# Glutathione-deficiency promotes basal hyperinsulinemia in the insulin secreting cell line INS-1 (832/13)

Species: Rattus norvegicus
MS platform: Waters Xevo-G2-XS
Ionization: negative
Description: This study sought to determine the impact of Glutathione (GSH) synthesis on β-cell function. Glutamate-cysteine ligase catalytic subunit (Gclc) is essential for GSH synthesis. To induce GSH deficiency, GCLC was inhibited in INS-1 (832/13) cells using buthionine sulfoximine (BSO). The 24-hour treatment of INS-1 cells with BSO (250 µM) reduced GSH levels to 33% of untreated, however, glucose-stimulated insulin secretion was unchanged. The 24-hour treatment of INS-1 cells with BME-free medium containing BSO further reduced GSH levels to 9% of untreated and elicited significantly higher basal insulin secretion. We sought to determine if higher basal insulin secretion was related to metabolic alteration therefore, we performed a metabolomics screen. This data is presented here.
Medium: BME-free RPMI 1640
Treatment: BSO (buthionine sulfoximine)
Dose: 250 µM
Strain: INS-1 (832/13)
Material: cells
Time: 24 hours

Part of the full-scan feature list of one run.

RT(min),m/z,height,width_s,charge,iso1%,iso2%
5.08,206.005,7.8e3,3,-,-,-
5.08,1102.006,7.1e3,16,-,-,-
5.08,628.960,5.4e3,7,-,-,-
5.09,1108.014,6.9e3,12,-,-,-
5.09,772.987,9.0e3,3,-,-,-
5.09,1099.028,8.1e3,14,-,-,-
5.09,675.020,7.1e3,6,-,-,-
5.10,1152.026,7.7e3,18,-,-,-
5.10,1070.018,6.2e3,13,-,-,-
5.10,1139.122,6.1e3,4,-,-,-
5.11,470.438,2.8e4,17,-,-,-
5.11,263.010,5.6e3,2,-,-,-
5.12,540.023,5.3e3,19,-,-,-
5.12,785.031,5.2e4,17,-,-,-
5.12,1166.025,7.5e3,8,-,-,-
5.12,1190.020,6.7e3,17,-,-,-
5.12,1196.048,5.6e3,16,-,-,-
5.12,251.097,4.8e3,3,-,-,-
5.13,1180.032,2.0e4,17,-,-,-
5.14,1055.004,1.2e4,7,-,-,-
5.14,576.999,5.5e3,5,-,-,-
5.15,552.463,3.4e4,15,-,-,-
5.15,1114.046,6.5e3,12,-,-,-
5.15,63.939,5.8e3,2,-,-,-
5.15,921.027,4.9e3,4,-,-,-
5.15,225.025,1.5e4,20,-,-,-
5.16,307.027,6.1e4,19,-,-,-
5.16,1017.030,6.7e3,3,-,-,-
5.16,223.289,4.9e3,2,-,-,-
5.16,112.986,5.6e3,2,-,-,-
5.17,636.043,3.5e4,16,-,-,-
5.17,634.623,2.9e4,14,-,-,-
5.17,552.703,2.9e4,15,-,-,-
5.17,634.504,2.5e4,13,-,-,-
5.17,797.690,2.0e4,9,-,-,-
5.17,1046.064,1.8e4,15,-,-,-
5.17,470.251,9.7e3,16,-,-,-
5.17,675.019,6.3e3,3,-,-,-
5.17,1070.034,5.3e3,3,-,-,-
5.17,716.802,5.4e4,13,-,-,-
5.18,949.040,4.1e4,17,-,-,-
5.18,919.009,1.3e4,5,-,-,-
5.18,263.096,8.1e3,5,-,-,-
5.18,757.024,4.9e3,6,-,-,-
5.18,1151.022,2.6e4,19,-,-,-
5.18,375.016,1.6e4,9,-,-,-
5.18,1168.980,7.2e3,1,-,-,-
5.18,1032.046,7.1e3,16,-,-,-
5.18,725.981,6.4e3,3,-,-,-
5.18,147.067,6.0e3,9,-,-,-
5.18,988.030,5.1e3,4,-,-,-
5.19,879.590,3.7e4,11,-,-,-
5.19,1043.648,8.6e3,8,-,-,-
5.19,879.731,5.5e3,11,-,-,-
5.19,839.022,5.1e3,3,-,-,-
5.19,964.058,2.1e4,14,-,-,-
5.19,50.122,8.6e3,4,-,-,-
5.19,944.032,8.2e3,3,-,-,-
5.19,511.020,6.9e3,8,-,-,-
5.20,950.048,7.7e3,4,-,-,-
5.20,1114.050,7.2e3,4,-,-,-
5.20,675.025,6.9e3,11,-,-,-
5.20,1181.039,6.1e3,7,-,-,-
5.21,716.659,4.4e4,9,-,-,-
5.21,1195.049,2.6e4,15,-,-,-
5.21,554.039,2.5e4,17,-,-,-
5.21,780.022,8.5e3,3,-,-,-
5.21,786.042,6.9e3,4,-,-,-
5.21,1113.047,3.1e4,15,-,-,-
5.21,961.617,2.2e4,9,-,-,-
5.21,1108.026,7.7e3,4,-,-,-
5.21,862.020,7.5e3,2,-,-,-
5.21,719.049,6.2e3,12,-,-,-
5.21,714.937,5.8e3,10,-,-,-
5.22,1125.399,3.9e4,9,-,-,-
5.22,1016.028,1.7e4,5,-,-,-
5.22,801.051,5.0e3,14,-,-,-
5.23,472.035,1.6e4,17,-,-,-
5.23,390.034,1.0e4,18,-,-,-
5.23,944.022,7.6e3,2,-,-,-
5.23,965.056,5.3e3,8,-,-,-
5.23,511.012,6.0e3,2,-,-,-
5.24,1026.029,6.8e3,3,-,-,-
5.24,937.001,1.4e4,16,1,34,24
5.24,388.389,1.3e4,3,-,-,-
5.24,1122.982,1.2e4,2,-,-,-
5.24,1040.985,8.8e3,13,-,-,-
5.24,1070.018,6.4e3,4,-,-,-
5.25,1101.004,2.2e4,18,1,32,17
5.25,1183.008,2.0e4,18,1,34,19
5.25,1019.001,1.9e4,11,1,29,-
5.25,1168.989,8.0e3,5,1,50,-
5.25,1004.984,6.6e3,12,1,39,-
5.25,1055.005,1.3e4,3,-,-,-
5.25,854.995,1.2e4,20,1,26,18
5.25,772.993,1.1e4,20,-,-,-
5.25,690.991,9.9e3,21,-,-,-
5.25,755.003,9.8e3,2,-,-,-
5.25,944.005,8.0e3,4,-,-,-
5.25,862.004,7.9e3,3,-,-,-
5.25,729.108,7.3e3,8,-,-,-
5.25,978.004,5.6e3,5,-,-,-
5.25,893.116,5.1e3,4,-,-,-
5.26,889.995,2.8e4,4,1,34,7
5.26,1120.986,2.5e4,4,1,25,-
5.26,972.999,1.1e4,8,-,-,-
5.26,565.102,9.6e3,13,-,-,-
5.26,223.292,7.8e3,4,-,-,-
5.26,1160.995,7.0e3,2,-,-,-
5.26,1119.996,5.9e3,4,-,-,-
5.26,526.982,5.8e3,8,-,-,-
5.26,1188.983,5.7e3,3,-,-,-
5.26,1153.987,5.7e3,2,1,61,-
5.26,996.986,9.3e3,4,-,-,-
5.26,914.986,8.6e3,3,1,29,-
5.26,957.984,7.6e3,4,1,87,-
5.26,955.987,7.6e3,3,-,-,-
5.26,1078.987,7.2e3,3,1,35,-
5.26,1037.990,6.9e3,2,-,-,-
5.26,1106.971,5.9e3,4,-,-,-
5.27,1172.981,5.0e4,3,1,28,14
5.27,874.977,3.5e4,4,1,19,-
5.27,591.022,3.4e4,3,1,15,-
5.27,1024.979,9.7e3,4,-,-,-
5.27,873.983,8.6e3,3,-,-,-
5.27,291.180,8.2e3,4,-,-,-
5.27,1071.983,6.3e3,3,-,-,-
5.27,1083.967,5.0e3,2,-,-,-
5.27,509.018,5.8e4,5,1,11,-
5.27,1090.975,5.5e4,3,1,23,10
5.27,345.016,5.5e4,5,1,7,-
5.27,492.990,4.4e4,5,1,11,-
5.27,1008.972,4.3e4,3,1,25,15
5.27,792.973,3.1e4,5,1,17,9
5.27,1158.962,3.0e4,3,1,26,-
5.27,710.969,2.4e4,5,1,15,-
5.27,263.010,1.8e4,4,-,-,-
5.27,569.019,1.2e4,3,-,-,-
5.27,942.980,1.2e4,4,-,-,-
5.27,860.986,1.2e4,4,-,-,-
5.27,832.982,1.2e4,3,-,-,-
5.27,791.980,1.0e4,3,-,-,-
5.27,948.982,8.4e3,2,-,-,-
5.27,907.980,7.8e3,3,1,36,-
5.27,989.981,7.1e3,2,1,46,-
5.27,1049.971,5.0e3,3,-,-,-
5.27,826.477,4.9e3,3,-,-,-
5.28,427.017,6.2e4,4,1,10,-
5.28,410.986,4.8e4,6,1,9,-
5.28,560.977,3.4e4,5,1,12,-
5.28,1076.961,2.9e4,3,1,26,-
5.28,926.968,2.5e4,3,1,25,26
5.28,994.956,2.3e4,3,1,23,-
5.28,328.984,1.5e4,8,-,-,-
5.28,942.991,1.3e4,4,-,-,-
5.28,651.027,1.2e4,2,-,-,-
5.28,844.965,1.1e4,4,1,33,-
5.28,750.980,1.0e4,3,1,22,-
5.28,825.976,1.0e4,3,1,28,-
5.28,743.970,8.1e3,4,2,48,-
5.28,967.969,6.1e3,3,1,46,-
5.28,859.970,5.8e3,3,-,-,-
5.28,323.016,1.9e4,3,-,-,-
5.28,405.017,1.5e4,2,-,-,-
5.28,628.965,1.4e4,6,1,15,-
5.28,495.003,1.4e4,5,-,-,-
5.28,487.020,1.3e4,2,-,-,-
5.28,784.976,1.1e4,3,1,21,-
5.28,1144.948,1.0e4,3,1,32,-
5.28,919.964,7.0e3,3,-,-,-
5.28,818.968,6.7e3,3,-,-,-
5.28,733.034,6.7e3,2,-,-,-
5.28,709.978,6.7e3,3,-,-,-
5.28,885.969,6.3e3,3,-,-,-
5.28,900.973,4.9e3,4,-,-,-
5.28,1048.943,4.9e3,3,-,-,-
5.29,323.012,1.8e4,3,-,-,-
5.29,672.999,1.8e4,4,-,-,-
5.29,1062.946,1.0e4,4,1,28,-
5.29,546.961,5.9e3,7,-,-,-
5.29,837.957,5.7e3,3,-,-,-
5.29,736.960,5.5e3,3,-,-,-
5.29,793.970,4.9e3,3,-,-,-
5.29,359.997,4.9e3,6,-,-,-
5.29,238.094,4.8e3,2,-,-,-
5.29,871.953,4.8e3,3,-,-,-
5.29,912.954,1.3e4,4,1,27,-
5.29,413.002,1.1e4,7,-,-,-
5.29,478.975,9.7e3,7,-,-,-
5.29,696.984,7.6e3,2,-,-,-
5.29,777.966,6.9e3,4,-,-,-
5.29,762.960,5.8e3,5,-,-,-
5.29,614.982,5.2e3,6,-,-,-
5.30,141.291,1.3e4,4,-,-,-
5.30,483.099,8.8e3,6,-,-,-
5.30,331.000,8.2e3,6,-,-,-
5.30,980.945,7.3e3,4,1,27,-
5.30,396.970,8.9e3,7,-,-,-
5.31,682.034,1.4e4,2,-,-,-
5.31,764.039,8.3e3,2,-,-,-
5.31,750.022,8.1e3,2,-,-,-
5.31,830.950,6.1e3,4,-,-,-
5.31,436.024,4.5e4,2,1,10,6
5.31,518.027,2.8e4,2,1,14,8
5.31,504.010,2.0e4,2,-,-,-
5.31,600.030,2.0e4,2,1,15,-
5.31,586.014,1.8e4,2,-,-,-
5.31,668.017,1.3e4,2,-,-,-
5.31,246.981,1.2e4,12,-,-,-
5.31,360.128,6.9e3,4,-,-,-
5.31,654.004,6.9e3,2,-,-,-
5.31,736.006,5.1e3,2,-,-,-
5.32,190.014,5.3e4,2,1,5,5
5.32,354.021,3.4e4,2,1,10,-
5.32,422.007,2.7e4,2,-,-,-
5.32,340.006,1.9e4,2,-,-,-
5.32,272.018,1.1e4,2,-,-,-
5.32,407.992,8.8e3,2,-,-,-
5.32,571.998,8.2e3,2,-,-,-
5.32,489.993,7.2e3,2,-,-,-
5.32,401.097,7.1e3,6,-,-,-
5.32,211.075,6.1e3,5,-,-,-
5.32,258.000,4.9e3,2,-,-,-
5.32,319.094,4.3e4,4,1,11,6
5.32,175.998,1.9e4,2,-,-,-
5.32,112.984,1.0e4,5,-,-,-
5.32,325.991,6.1e3,2,-,-,-
5.33,251.097,4.6e4,4,-,-,-
5.33,108.011,2.8e4,2,-,-,-
5.33,217.109,9.6e3,4,-,-,-
5.33,368.094,8.0e3,2,-,-,-
5.35,221.031,5.5e3,7,-,-,-
5.35,233.088,5.2e3,3,-,-,-
5.37,170.043,4.5e4,3,1,6,3
5.37,416.052,1.4e4,3,1,15,7
5.37,342.118,1.3e4,3,1,19,-
5.37,424.121,1.2e4,3,1,21,-
5.37,334.049,1.2e4,3,-,-,-
5.37,156.026,8.8e3,3,-,-,-
5.37,498.055,7.6e3,3,1,17,-
5.37,252.046,6.2e3,1,-,-,-
5.37,402.036,5.5e3,3,-,-,-
5.37,580.055,5.2e3,3,1,24,-
5.37,88.039,2.3e4,3,1,4,4
5.37,199.069,1.0e4,2,-,-,-
5.37,498.050,6.4e3,4,1,24,-
5.37,268.092,6.0e3,6,-,-,-
5.37,91.049,5.4e3,3,-,-,-
5.37,202.079,4.9e3,2,-,-,-
5.38,157.061,5.6e3,3,-,-,-
5.38,134.046,3.9e4,5,-,-,-
5.39,294.065,1.9e4,3,-,-,-
5.39,469.166,8.6e3,5,-,-,-
5.40,383.147,4.3e4,3,1,17,-
5.40,465.151,9.1e3,3,-,-,-
5.40,263.103,7.1e3,3,-,-,-
5.41,374.094,1.1e4,4,-,-,-
5.41,434.078,6.0e3,3,-,-,-
5.41,549.196,5.6e3,4,1,33,17
5.41,150.041,1.5e4,11,1,9,19
5.42,322.067,1.6e4,5,1,12,8
5.42,196.993,1.5e4,6,-,-,-
5.42,347.074,1.5e4,4,1,17,-
5.42,400.110,8.4e3,4,-,-,-
5.42,165.040,8.0e3,7,-,-,-
5.42,116.070,7.6e3,5,-,-,-
5.42,255.232,6.4e3,34,1,18,-
5.42,180.065,6.2e3,22,-,-,-
5.42,376.071,5.5e3,2,1,20,-
5.42,283.111,2.6e4,2,-,-,-
5.42,215.039,1.5e4,3,1,8,-
5.42,130.062,1.1e4,3,-,-,-
5.42,390.141,1.1e4,2,1,16,-
5.42,442.166,9.8e3,3,1,23,-
5.42,287.125,5.6e3,5,-,-,-
5.42,310.110,5.4e3,3,-,-,-
5.42,198.048,4.7e3,3,-,-,-
5.43,201.024,6.4e3,12,-,-,-
5.43,172.958,3.1e4,5,-,-,-
5.43,154.946,2.0e4,4,-,-,-
5.43,212.223,1.1e4,111,-,-,-
5.45,187.107,6.9e3,3,-,-,-
5.48,364.059,7.4e3,5,1,16,-
5.48,446.062,5.0e3,5,1,20,-
5.49,282.058,8.4e3,2,-,-,-
5.49,378.130,2.7e4,3,1,15,10
5.49,203.027,2.6e4,4,1,6,-
5.49,341.092,1.4e4,3,-,-,-
5.49,74.023,1.3e4,3,-,-,-
5.49,382.052,1.1e4,2,-,-,-
5.49,481.185,7.6e3,4,-,-,-
5.50,430.155,3.6e4,7,1,21,5
5.50,400.128,2.1e4,2,1,15,-
5.50,186.037,1.7e4,4,-,-,-
5.50,454.184,1.3e4,3,1,28,8
5.50,423.095,1.1e4,3,-,-,-
5.50,482.133,9.4e3,3,-,-,-
5.50,263.103,8.2e3,3,-,-,-
5.50,564.139,7.4e3,3,-,-,-
5.50,505.098,6.6e3,3,1,20,-
5.50,140.032,6.5e3,4,-,-,-
5.50,239.090,5.4e3,3,-,-,-
5.50,541.167,5.0e3,2,-,-,-
5.50,323.017,4.8e3,3,-,-,-
5.52,187.096,1.8e4,3,-,-,-
5.53,491.235,6.2e3,3,1,24,-
5.53,462.091,5.8e3,3,-,-,-
5.53,239.087,5.2e3,5,-,-,-
5.53,245.326,3.2e4,2,-,-,-
5.53,386.082,1.6e4,3,-,-,-
5.53,248.973,9.1e3,37,-,-,-
5.53,327.045,7.9e3,2,-,-,-
5.53,330.020,6.6e3,3,-,-,-
5.54,152.994,2.3e4,2,-,-,-
5.54,78.957,8.5e3,3,-,-,-
5.54,171.006,8.3e3,2,-,-,-
5.54,513.072,7.5e3,2,-,-,-
5.54,201.024,5.0e3,19,-,-,-
5.54,554.090,1.7e4,2,1,15,-
5.54,464.056,4.8e3,4,-,-,-
5.55,427.099,1.1e4,4,1,15,-
5.55,253.087,8.9e3,4,-,-,-
5.56,286.366,3.8e4,4,-,-,-
5.56,218.009,1.7e4,4,-,-,-
5.56,415.046,6.9e3,3,1,15,-
5.56,226.039,4.8e3,4,-,-,-
5.56,595.107,2.4e4,3,1,16,11
5.56,166.017,1.8e4,4,1,6,5
5.56,371.037,1.1e4,4,1,13,-
5.56,546.139,9.7e3,4,-,-,-
5.56,268.048,9.0e3,4,-,-,-
5.56,79.956,8.1e3,4,-,-,-
5.56,343.025,5.5e3,3,-,-,-
5.56,292.102,5.1e3,3,-,-,-
5.58,562.163,2.5e4,3,1,25,12
5.58,327.086,1.3e4,3,1,35,13
5.58,374.092,9.6e3,4,-,-,-
5.58,549.195,6.8e3,4,1,23,15
5.58,345.078,4.4e4,3,1,12,38
5.58,252.098,5.2e3,7,-,-,-
5.59,282.110,8.5e3,7,-,-,-
5.59,360.137,1.9e4,3,-,-,-
5.61,455.131,5.3e3,5,-,-,-
5.62,280.026,1.6e4,3,-,-,-
5.62,413.089,7.9e3,3,-,-,-
5.63,177.040,3.8e4,4,1,8,-
5.63,195.303,3.4e4,3,-,-,-
5.63,129.018,5.5e3,4,-,-,-
5.63,336.091,1.9e4,3,-,-,-
5.63,327.095,1.4e4,3,1,15,-
5.63,260.092,5.6e3,5,-,-,-
5.64,162.029,1.8e4,6,1,12,-
5.65,156.026,1.8e4,4,-,-,-
5.65,171.038,1.7e4,3,-,-,-
5.65,203.027,1.6e4,7,1,9,-
5.65,165.040,1.6e4,4,-,-,-
5.65,215.064,1.5e4,3,-,-,-
5.65,172.957,2.6e4,7,-,-,-
5.65,238.094,2.0e4,8,-,-,-
5.65,74.023,9.9e3,4,-,-,-
5.65,443.185,5.4e3,3,1,25,-
5.66,232.925,1.1e4,7,-,-,-
5.66,239.087,8.8e3,3,-,-,-
5.66,154.946,1.5e4,7,-,-,-
5.66,357.138,5.2e3,3,1,23,-
5.67,217.103,1.2e4,3,-,-,-
5.67,198.089,9.0e3,2,1,11,-
5.67,301.077,7.7e3,3,-,-,-
5.68,398.121,5.7e3,7,-,-,-
5.68,418.187,5.1e3,3,-,-,-
5.69,419.182,2.4e4,3,1,17,-
5.69,302.061,1.2e4,3,-,-,-
5.69,232.922,9.5e3,3,-,-,-
5.70,387.105,1.9e4,3,1,15,8
5.70,130.086,5.4e3,36,-,-,-
5.70,242.079,4.6e4,3,1,8,-
5.70,387.109,1.9e4,3,-,-,-
5.70,196.993,7.4e3,5,-,-,-
5.72,343.081,5.2e4,2,1,11,-
5.72,447.208,1.2e4,2,1,24,-
5.73,371.036,2.6e4,4,-,-,-
5.73,504.100,5.0e3,5,-,-,-
5.73,427.099,1.2e4,3,1,21,8
5.73,460.164,1.1e4,4,1,18,10
5.74,546.139,1.7e4,3,1,20,13
5.74,433.055,8.3e3,3,-,-,-
5.74,291.117,5.4e3,2,-,-,-
5.74,368.062,6.4e4,3,1,11,6
5.74,308.042,4.1e4,3,1,8,-
5.74,475.066,3.8e4,3,1,12,9
5.74,904.161,1.7e4,2,1,33,20
5.74,136.006,1.2e4,3,1,5,-
5.74,354.046,1.2e4,3,-,-,-
5.74,187.999,9.4e3,3,1,8,-
5.74,595.356,9.3e3,2,-,-,-
5.74,218.009,7.6e3,3,-,-,-
5.74,344.018,6.0e3,3,-,-,-
5.74,617.092,5.9e3,3,1,25,14
5.74,392.166,5.9e3,4,1,20,-
5.74,611.082,4.9e3,3,1,23,-
